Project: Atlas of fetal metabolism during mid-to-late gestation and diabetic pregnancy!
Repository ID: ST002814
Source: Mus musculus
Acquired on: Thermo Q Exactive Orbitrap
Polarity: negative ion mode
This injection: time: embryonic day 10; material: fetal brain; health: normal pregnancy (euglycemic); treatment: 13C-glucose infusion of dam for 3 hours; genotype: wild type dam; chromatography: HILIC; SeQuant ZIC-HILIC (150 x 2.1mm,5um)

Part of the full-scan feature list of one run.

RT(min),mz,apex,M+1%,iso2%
8.61,185.0805,1.6e4,-,-
8.61,823.1273,1.6e4,-,-
8.67,112.0501,2.4e5,-,-
8.67,243.0266,2.1e5,-,-
8.67,149.0352,1.8e5,19,8
8.67,288.0051,8.7e4,-,-
8.67,73.0280,7.3e4,-,-
8.67,628.0553,6.0e4,-,-
8.67,260.9927,4.4e4,-,-
8.67,202.0710,3.6e4,-,-
8.67,272.0023,3.6e4,-,-
8.67,454.5703,2.5e4,-,-
8.67,339.0561,2.4e4,-,-
8.67,312.0069,2.4e4,-,-
8.67,248.0403,1.7e4,-,-
8.67,156.1016,1.6e4,-,-
8.67,503.9977,1.6e4,-,-
8.72,364.9838,9.3e4,-,-
8.72,382.9946,9.2e4,-,-
8.72,562.0817,8.1e4,-,-
8.72,233.0770,7.2e4,-,-
8.72,253.0494,5.9e4,-,-
8.72,182.9290,3.1e4,-,-
8.72,448.0032,3.0e4,-,-
8.72,198.9532,2.4e4,-,-
8.72,74.9923,2.4e4,-,-
8.77,161.9924,1.7e5,-,-
8.77,398.1292,1.5e5,17,-
8.77,217.9880,1.0e5,-,-
8.77,239.0334,9.7e4,-,-
8.77,219.9770,7.9e4,-,-
8.77,172.9566,6.6e4,-,-
8.77,172.0238,5.2e4,-,-
8.77,120.0188,3.9e4,-,-
8.77,140.0163,3.7e4,-,-
8.77,350.0487,3.0e4,-,-
8.77,134.9596,2.2e4,-,-
8.77,94.9689,1.9e4,-,-
8.83,149.0262,1.9e5,-,-
8.83,104.0330,9.0e4,-,-
